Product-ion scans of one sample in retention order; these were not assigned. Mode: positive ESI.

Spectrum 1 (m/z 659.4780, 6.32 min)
89.060, 6; 133.085, 7; 227.201, 100; 228.204, 16; 641.447, 10; 659.478, 16

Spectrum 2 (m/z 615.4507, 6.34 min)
89.060, 4; 133.086, 5; 227.201, 100; 228.204, 16; 597.421, 12; 598.423, 5;
615.451, 15

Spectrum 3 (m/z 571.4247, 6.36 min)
89.060, 4; 133.086, 4; 227.201, 100; 228.204, 15; 553.394, 17; 554.398, 5;
571.424, 9

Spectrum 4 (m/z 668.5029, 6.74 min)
89.059, 15; 125.061, 10; 133.085, 34; 133.103, 17; 183.128, 12; 199.133, 14;
213.165, 14; 221.140, 12; 227.202, 100; 228.203, 13; 255.234, 25; 268.165, 11;
307.265, 38; 309.271, 9; 311.300, 11; 325.276, 76; 326.281, 10; 367.270, 20;
371.292, 9; 374.768, 11; 427.282, 46; 428.285, 20; 430.305, 12; 449.271, 10;
487.312, 21; 488.305, 12; 547.328, 40; 605.372, 29; 606.359, 14; 607.345, 66;
608.346, 18; 609.366, 11; 612.504, 10; 665.331, 10; 665.383, 98; 666.391, 28

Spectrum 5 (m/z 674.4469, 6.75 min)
89.060, 5; 103.063, 4; 107.051, 4; 132.090, 5; 133.089, 9; 179.111, 4;
190.137, 5; 219.130, 4; 221.130, 4; 227.204, 15; 228.200, 4; 229.803, 4;
289.127, 5; 315.176, 5; 331.197, 4; 343.228, 7; 349.027, 5; 349.188, 6;
357.272, 9; 365.263, 4; 377.187, 4; 439.302, 6; 450.245, 4; 477.970, 5;
507.282, 4; 559.337, 7; 593.069, 4; 597.373, 4; 613.545, 4; 626.369, 4;
668.425, 4; 670.693, 4; 671.457, 5; 671.923, 6; 672.529, 7; 674.455, 100

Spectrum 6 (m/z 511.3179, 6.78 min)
89.060, 10; 113.060, 4; 122.105, 3; 127.150, 4; 133.090, 10; 137.133, 4;
142.026, 14; 163.148, 3; 177.112, 8; 222.143, 4; 227.199, 51; 228.208, 10;
231.137, 4; 255.171, 5; 255.199, 7; 255.233, 76; 256.234, 15; 257.237, 5;
283.173, 4; 327.196, 6; 331.264, 3; 369.351, 4; 372.239, 4; 386.212, 3;
395.220, 5; 395.733, 4; 467.285, 3; 493.571, 3; 500.336, 3; 500.827, 8;
508.298, 4; 508.855, 6; 509.292, 12; 509.400, 4; 511.320, 100

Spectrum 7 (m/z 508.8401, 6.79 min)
89.056, 6; 142.027, 17; 175.136, 8; 177.113, 9; 188.103, 13; 209.112, 5;
210.119, 8; 211.206, 6; 227.176, 6; 227.201, 63; 232.130, 4; 245.145, 4;
255.232, 100; 256.236, 9; 447.280, 5; 500.327, 5; 500.828, 6; 502.321, 6;
506.320, 5; 507.287, 26; 507.333, 6

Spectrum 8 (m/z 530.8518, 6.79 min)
89.060, 6; 115.074, 5; 128.083, 5; 133.084, 7; 166.089, 4; 210.116, 11;
231.208, 9; 242.290, 5; 243.158, 4; 255.231, 100; 256.234, 16; 287.149, 5;
457.280, 6; 481.254, 6; 497.950, 6; 522.346, 7; 522.853, 8; 528.068, 5;
528.329, 5; 529.297, 24; 529.337, 18

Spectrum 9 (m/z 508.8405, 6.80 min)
89.060, 8; 133.088, 5; 142.026, 10; 177.114, 8; 188.107, 4; 211.208, 5;
227.201, 53; 228.205, 7; 255.233, 100; 256.234, 13; 500.327, 6; 500.823, 6;
507.295, 13; 508.846, 5

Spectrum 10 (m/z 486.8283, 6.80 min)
89.060, 9; 133.089, 8; 135.113, 4; 211.206, 11; 232.131, 7; 255.232, 100;
256.239, 13; 377.208, 4; 485.271, 8; 485.307, 11

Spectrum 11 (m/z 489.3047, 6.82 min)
89.059, 6; 133.085, 4; 211.203, 5; 227.204, 4; 232.135, 4; 233.226, 3;
255.232, 72; 256.237, 18; 413.290, 4; 487.359, 23; 489.306, 100

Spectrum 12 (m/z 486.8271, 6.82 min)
89.058, 9; 109.098, 6; 133.087, 11; 144.077, 8; 166.092, 9; 188.103, 6;
211.203, 10; 233.225, 5; 255.233, 100; 256.234, 18; 257.238, 4; 478.317, 10;
478.820, 6; 485.313, 15; 486.831, 9

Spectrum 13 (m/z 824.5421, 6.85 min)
255.230, 4; 256.233, 2; 257.238, 1; 595.330, 1; 820.586, 2; 824.543, 100

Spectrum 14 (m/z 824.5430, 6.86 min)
255.234, 2; 256.236, 2; 257.240, 1; 595.327, 2; 820.590, 2; 824.543, 100

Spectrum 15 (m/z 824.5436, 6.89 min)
255.232, 4; 256.235, 3; 595.326, 1; 820.587, 4; 824.543, 100

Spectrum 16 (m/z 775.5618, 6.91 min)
89.060, 4; 133.087, 7; 255.232, 100; 256.236, 17; 757.527, 6; 775.562, 20

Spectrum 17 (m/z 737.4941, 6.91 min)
735.487, 100; 737.494, 11

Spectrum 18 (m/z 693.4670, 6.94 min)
691.461, 100; 693.466, 10

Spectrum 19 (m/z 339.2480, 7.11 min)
83.087, 90; 85.102, 54; 109.102, 41; 114.092, 44; 118.978, 54; 128.107, 54;
129.120, 100; 147.112, 73; 153.094, 54; 171.139, 56; 180.039, 54; 239.160, 85;
263.151, 44; 304.310, 61; 321.274, 51

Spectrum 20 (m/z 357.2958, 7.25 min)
81.071, 51; 83.084, 32; 86.096, 49; 93.070, 41; 111.115, 41; 132.101, 33;
133.090, 74; 136.119, 41; 149.101, 48; 161.132, 62; 171.120, 42; 175.145, 41;
185.129, 38; 201.166, 72; 207.124, 49; 212.150, 48; 215.147, 54; 221.156, 51;
229.159, 46; 243.185, 51; 247.177, 100; 248.175, 41; 249.187, 44; 259.948, 59;
261.186, 93; 265.252, 70; 266.210, 58; 289.215, 36; 310.285, 35; 310.316, 83;
332.315, 36; 338.337, 72; 340.348, 44; 354.332, 45; 355.219, 44; 355.300, 46

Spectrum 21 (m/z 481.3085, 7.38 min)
87.043, 7; 89.060, 18; 97.102, 6; 133.086, 17; 177.113, 15; 199.125, 4;
221.139, 6; 283.262, 83; 284.269, 23; 479.334, 6; 481.307, 100

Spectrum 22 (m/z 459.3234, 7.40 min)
89.060, 19; 95.085, 5; 133.084, 9; 177.111, 7; 239.233, 5; 265.166, 4;
283.217, 4; 283.264, 100; 284.261, 9; 457.349, 55

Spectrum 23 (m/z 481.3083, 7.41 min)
89.059, 8; 133.086, 12; 155.101, 3; 177.111, 5; 283.263, 59; 284.270, 11;
479.335, 8; 481.307, 100

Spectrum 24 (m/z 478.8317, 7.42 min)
89.061, 11; 133.087, 11; 190.909, 4; 283.263, 100; 284.269, 12; 443.353, 7;
477.306, 5

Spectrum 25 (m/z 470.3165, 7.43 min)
84.082, 4; 95.088, 5; 155.106, 4; 165.849, 4; 168.087, 7; 191.152, 4;
194.940, 6; 210.130, 7; 239.233, 12; 249.066, 5; 269.170, 4; 283.262, 100;
284.267, 25; 286.284, 5; 307.220, 6; 318.088, 4; 322.314, 4; 329.179, 4;
334.198, 4; 349.276, 5; 351.206, 8; 351.703, 9; 407.302, 4; 413.248, 4;
429.307, 5; 453.314, 11; 467.281, 16; 467.423, 6; 467.456, 4; 468.303, 5;
468.412, 4

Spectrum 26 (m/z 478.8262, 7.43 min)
89.059, 17; 124.081, 5; 133.087, 23; 166.089, 6; 177.109, 6; 210.111, 5;
215.090, 4; 239.237, 8; 240.247, 5; 267.177, 7; 283.264, 100; 284.270, 16;
357.312, 6; 443.347, 5; 476.288, 5

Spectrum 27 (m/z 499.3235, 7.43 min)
89.059, 10; 133.088, 8; 143.012, 5; 165.135, 4; 166.092, 10; 171.143, 6;
175.093, 5; 227.202, 5; 239.133, 4; 240.868, 4; 242.148, 5; 249.267, 4;
256.231, 8; 261.264, 5; 263.232, 5; 283.264, 100; 284.270, 12; 429.235, 4;
437.195, 5; 453.309, 4; 481.276, 4; 492.336, 11; 496.322, 10; 497.312, 12;
497.349, 22; 499.327, 94

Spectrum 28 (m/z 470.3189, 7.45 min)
89.060, 18; 90.980, 4; 96.090, 7; 107.068, 5; 133.085, 6; 164.149, 7;
166.096, 26; 194.060, 5; 194.944, 4; 199.165, 6; 205.097, 22; 239.234, 12;
283.265, 100; 284.268, 32; 289.167, 5; 299.257, 5; 333.188, 4; 351.251, 7;
371.225, 5; 377.210, 4; 383.332, 8; 401.713, 6; 407.244, 5; 421.252, 12;
441.270, 6; 467.363, 4; 467.537, 19; 468.294, 6; 468.328, 4

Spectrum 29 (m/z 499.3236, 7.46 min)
81.066, 3; 87.043, 4; 89.061, 2; 95.090, 2; 117.090, 2; 121.063, 2;
135.121, 4; 147.122, 3; 149.140, 2; 175.103, 4; 177.116, 2; 179.145, 3;
188.105, 3; 234.199, 2; 257.172, 2; 283.262, 27; 321.290, 2; 325.272, 2;
337.299, 4; 359.322, 2; 376.284, 3; 381.295, 2; 441.229, 2; 441.319, 5;
456.986, 2; 468.317, 3; 475.398, 4; 478.388, 3; 479.395, 2; 482.379, 3;
491.314, 4; 492.325, 3; 496.308, 5; 497.344, 10; 497.402, 3; 499.326, 100

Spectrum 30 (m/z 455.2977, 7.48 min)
97.102, 8; 98.986, 7; 133.090, 6; 177.115, 8; 192.101, 6; 199.172, 10;
283.261, 16; 284.271, 8; 292.102, 7; 294.952, 5; 323.192, 13; 365.324, 10;
367.017, 10; 395.734, 6; 412.404, 5; 419.240, 7; 453.324, 22; 453.497, 5;
455.297, 100

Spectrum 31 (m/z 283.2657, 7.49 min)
81.070, 14; 95.086, 6; 97.103, 7; 122.100, 5; 123.116, 4; 149.131, 5;
180.171, 5; 191.104, 6; 207.212, 5; 223.207, 4; 241.882, 6; 242.283, 6;
247.250, 8; 261.822, 4; 281.265, 8; 283.265, 100

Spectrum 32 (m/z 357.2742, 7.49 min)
77.042, 7; 79.054, 6; 81.068, 5; 83.088, 5; 104.054, 5; 109.104, 12;
119.086, 15; 121.068, 4; 131.082, 11; 133.085, 7; 135.118, 5; 144.085, 6;
149.133, 6; 177.128, 5; 185.135, 10; 189.164, 12; 194.118, 6; 199.078, 5;
201.166, 9; 202.161, 5; 207.136, 5; 216.758, 5; 221.155, 13; 225.179, 9;
225.208, 6; 235.170, 7; 240.248, 7; 255.172, 6; 261.188, 14; 273.197, 6;
275.209, 5; 332.303, 7; 334.301, 5; 339.271, 11; 355.277, 11; 357.279, 100

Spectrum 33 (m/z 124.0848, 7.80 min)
123.092, 11; 123.964, 5; 124.036, 12; 124.086, 100

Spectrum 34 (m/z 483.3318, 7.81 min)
87.044, 4; 481.351, 100; 483.331, 16

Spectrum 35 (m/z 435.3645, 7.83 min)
98.983, 100; 116.998, 6; 229.996, 4; 240.274, 4; 267.163, 8; 309.276, 7;
310.277, 9; 313.818, 5; 433.304, 9; 435.365, 6

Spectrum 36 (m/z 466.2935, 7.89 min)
89.065, 68; 108.010, 50; 123.117, 54; 126.022, 64; 137.058, 48; 151.072, 48;
156.097, 76; 177.100, 52; 177.135, 52; 177.157, 64; 208.065, 68; 211.129, 84;
239.143, 52; 242.245, 64; 242.279, 36; 257.273, 74; 263.156, 36; 282.059, 42;
290.254, 36; 292.173, 40; 297.287, 50; 298.072, 34; 299.052, 34; 341.282, 58;
384.326, 50; 403.312, 46; 403.351, 34; 403.737, 40; 405.320, 68; 406.307, 56;
420.368, 48; 421.361, 60; 445.385, 94; 463.318, 46; 464.274, 82; 464.294, 100

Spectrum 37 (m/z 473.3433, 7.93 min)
87.045, 6; 89.059, 19; 117.093, 7; 133.082, 19; 167.160, 6; 171.135, 9;
177.111, 7; 222.143, 7; 227.203, 16; 265.164, 5; 297.246, 4; 311.294, 100;
312.298, 18; 470.357, 7; 471.334, 12

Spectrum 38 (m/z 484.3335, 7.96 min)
85.099, 4; 87.042, 7; 97.101, 7; 119.092, 5; 126.021, 4; 133.084, 4;
166.091, 5; 173.147, 6; 177.117, 7; 232.135, 4; 249.269, 5; 264.174, 5;
267.269, 8; 311.294, 100; 312.300, 18; 313.304, 5; 359.202, 5; 377.223, 4;
421.265, 4; 481.345, 7; 481.550, 5; 482.346, 5

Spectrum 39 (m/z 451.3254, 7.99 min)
89.061, 50; 95.087, 9; 97.102, 19; 98.984, 9; 109.098, 11; 122.099, 9;
124.082, 12; 133.085, 13; 155.100, 11; 171.136, 7; 175.098, 12; 177.114, 16;
187.039, 8; 219.024, 7; 221.130, 8; 235.147, 9; 267.268, 7; 309.189, 13;
311.295, 100; 312.294, 15; 313.305, 8; 317.258, 13; 318.191, 12; 366.709, 6;
371.250, 9; 421.367, 7; 435.371, 6; 449.414, 6

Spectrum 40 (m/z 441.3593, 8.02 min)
87.044, 3; 119.067, 5; 135.098, 3; 135.115, 3; 150.134, 3; 165.086, 4;
176.121, 2; 203.113, 5; 227.202, 3; 267.261, 4; 288.112, 3; 311.187, 3;
311.298, 12; 312.293, 3; 314.105, 5; 322.738, 3; 342.132, 3; 360.731, 4;
397.663, 5; 425.341, 2; 438.505, 21; 439.320, 2; 439.495, 8; 441.358, 100

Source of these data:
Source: Homo sapiens
MS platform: maXis impact HD
Preparation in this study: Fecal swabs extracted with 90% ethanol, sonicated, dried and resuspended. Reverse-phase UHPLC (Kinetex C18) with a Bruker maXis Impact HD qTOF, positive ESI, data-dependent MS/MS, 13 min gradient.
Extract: 90% ethanol-water
Material: stool (fecal swab)
Method: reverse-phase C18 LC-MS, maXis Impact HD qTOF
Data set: American Gut Phase 1 - Metabolomics
MassIVE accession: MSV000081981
